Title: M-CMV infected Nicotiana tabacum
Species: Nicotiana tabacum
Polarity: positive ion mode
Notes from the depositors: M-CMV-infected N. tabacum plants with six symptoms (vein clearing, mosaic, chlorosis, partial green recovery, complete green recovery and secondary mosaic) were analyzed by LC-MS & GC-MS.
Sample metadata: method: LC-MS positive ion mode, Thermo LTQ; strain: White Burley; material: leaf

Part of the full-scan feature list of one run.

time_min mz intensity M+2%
1.13 305.0 5.4e5 14
1.14 150.1 4.1e5 -
1.14 411.4 1.3e5 3
1.14 102.1 2.1e5 -
1.14 119.0 9.0e4 -
1.14 206.2 8.7e4 -
1.15 240.2 2.8e5 -
1.15 179.2 1.9e5 -
1.15 114.1 8.1e4 -
1.16 341.1 1.2e5 6
1.16 515.5 8.8e4 -
1.17 163.1 9.7e7 1
1.17 324.7 5.7e6 1
1.17 361.0 2.7e5 -
1.17 323.2 2.6e5 -
1.17 235.8 1.4e5 -
1.17 362.1 1.1e5 -
1.17 360.2 1.0e5 -
1.17 363.1 9.2e4 -
1.17 589.1 7.7e4 -
1.17 440.7 7.5e4 -
1.21 93.0 6.0e5 -
1.21 222.0 2.6e5 8
1.21 515.4 8.6e4 -
1.23 323.9 1.5e5 -
1.26 110.8 7.5e4 -
1.26 515.3 1.9e6 6
1.27 258.3 2.3e5 -
1.27 210.0 1.6e5 -
1.29 202.1 3.6e5 -
1.29 96.1 1.1e5 -
1.31 179.1 8.8e5 -
1.31 124.0 3.3e5 -
1.31 357.3 2.7e5 6
1.32 332.3 3.0e5 2
1.32 161.1 5.5e6 -
1.32 289.9 1.3e5 -
1.32 234.0 9.1e4 -
1.33 515.4 7.4e5 6
1.33 146.9 6.3e5 -
1.33 130.0 5.9e5 -
1.33 259.0 3.0e5 7
1.36 185.2 8.8e4 -
1.36 186.1 6.4e6 2
1.36 138.1 4.3e6 1
1.36 371.1 6.6e5 6
1.36 323.0 1.5e5 -
1.36 370.4 1.2e5 -
1.37 367.0 3.3e5 7
1.38 182.1 2.4e6 2
1.38 429.9 1.7e5 -
1.38 363.1 1.2e5 -
1.38 245.0 6.4e5 -
1.38 426.0 1.8e5 7
1.38 261.7 1.0e5 -
1.39 488.8 2.9e5 4
1.41 256.1 1.5e5 12
1.42 136.0 1.4e5 -
1.45 204.3 7.8e4 -
1.46 205.0 3.7e5 3
1.46 91.0 8.9e4 -
1.46 304.1 7.7e4 -
1.48 132.0 6.7e6 1
1.48 263.1 1.9e5 -
1.48 262.4 7.9e4 -
1.53 135.0 2.7e7 1
1.53 268.9 1.4e6 2
1.53 268.3 2.5e5 -
1.53 207.9 1.1e5 -
1.53 348.2 9.3e4 -
1.54 266.0 5.7e5 -
1.54 132.1 9.3e6 -
1.54 263.0 2.2e5 -
1.54 265.2 1.1e5 -
1.56 284.1 1.5e5 -
1.57 180.1 7.3e4 -
1.58 168.0 2.3e5 -
1.58 126.0 9.5e4 -
1.58 304.1 7.6e4 -
1.59 91.0 8.3e4 -
1.60 102.0 1.1e5 -
1.64 169.1 2.7e5 26
1.66 88.1 2.0e5 -
1.71 88.0 2.5e7 -
1.71 210.9 1.1e5 -
1.72 160.9 1.5e5 -
1.73 494.7 7.4e4 -
1.75 96.0 3.4e5 -
1.77 270.0 9.7e4 -
1.79 95.6 1.5e5 -
1.81 220.1 8.2e5 6
1.81 237.0 1.0e5 -
1.81 439.0 9.6e4 15
1.86 96.1 7.6e5 -
1.86 185.1 8.8e4 -
1.90 174.1 7.1e6 1
1.90 173.1 3.5e6 -
1.90 346.2 3.1e5 -
1.90 347.1 3.0e5 -
1.90 172.2 2.2e6 -
1.90 171.2 7.9e5 -
1.90 345.2 3.2e5 -
1.90 243.4 1.3e5 -
1.90 344.2 1.3e5 -
1.90 343.3 7.4e4 -
1.92 166.1 1.5e7 1
1.92 331.0 7.4e5 3
1.92 188.0 1.1e5 -
1.93 225.1 7.2e4 -
1.98 153.6 8.1e4 -
1.99 122.0 2.4e7 -
1.99 243.0 3.5e5 -
1.99 242.4 1.1e5 -
1.99 400.0 8.5e4 -
1.99 194.9 1.9e5 -
2.02 348.1 1.4e5 6
2.05 184.1 9.8e4 -
2.05 178.1 7.3e4 -
2.07 316.3 1.2e5 9
2.09 391.3 9.0e4 -
2.09 220.1 4.8e5 3
2.11 265.2 7.9e5 2
2.14 250.2 2.9e5 12
2.15 448.4 1.3e5 6
2.15 229.0 7.7e4 -
2.16 96.1 7.9e5 -
2.17 95.6 2.2e5 -
2.17 475.3 9.2e4 6
2.20 130.0 7.8e4 -
2.20 319.2 1.5e5 5
2.24 161.0 7.6e5 -
2.24 370.1 7.3e4 20
2.25 232.1 7.8e4 -
2.26 210.1 9.8e6 2
2.26 419.1 1.4e6 6
2.26 209.2 9.3e5 -
2.26 418.2 4.1e5 -
2.27 96.0 6.0e5 -
2.27 414.1 1.9e5 6
2.28 205.1 3.8e6 1
2.28 409.0 3.6e5 4
2.28 95.6 3.0e5 -
2.28 227.1 7.2e4 -
2.30 316.3 3.4e5 5
2.30 298.1 9.2e4 -
2.31 265.2 1.5e5 8
2.31 256.1 8.2e4 -
2.34 194.0 1.1e5 -
2.35 102.0 1.3e5 -
2.36 130.1 7.6e5 -
2.36 300.2 7.9e4 -
2.37 318.1 1.1e5 -
2.40 152.1 8.1e4 -
2.47 372.0 1.3e5 -
2.53 114.0 9.4e5 -
2.53 227.1 1.6e5 -
2.53 300.2 7.5e4 -
2.56 318.0 1.4e5 6
2.59 105.8 9.4e4 -
2.62 197.1 1.1e6 -
2.62 96.1 8.2e5 -
2.62 198.1 2.9e5 -
2.62 213.9 8.5e4 -
2.62 404.0 2.3e5 -
2.62 195.9 1.4e5 -
2.64 187.0 7.3e5 -
2.64 360.1 2.2e5 -
2.64 169.1 4.0e6 -
2.64 185.9 3.1e6 -
2.64 170.1 9.2e5 3
2.64 168.3 5.8e5 -
2.64 359.1 4.8e5 -
2.64 191.1 4.5e5 7
2.64 336.9 1.8e5 9
2.64 421.4 7.5e4 -
2.65 353.0 2.3e5 -
2.65 375.0 2.1e5 9
2.65 352.1 1.0e5 -
2.66 185.1 8.9e6 -
2.66 369.0 3.8e6 3
2.66 391.1 9.0e5 2
2.66 207.1 6.5e5 -
2.66 623.1 2.6e5 9
2.66 385.8 2.6e5 -
2.66 385.0 1.9e5 -
2.66 606.2 1.2e5 8
2.66 367.0 7.4e4 -
2.67 201.9 2.3e6 -
2.67 368.1 9.1e5 -
2.67 184.3 5.8e5 -
2.67 390.3 3.0e5 -
2.68 201.1 2.8e5 -
2.68 150.1 7.2e4 -
2.73 95.5 2.3e5 -
2.73 344.2 9.9e4 11
2.73 347.3 8.4e4 -
2.77 400.9 8.1e5 22
2.77 398.2 2.8e5 -
2.77 478.0 1.6e5 30
2.78 200.0 3.2e7 -
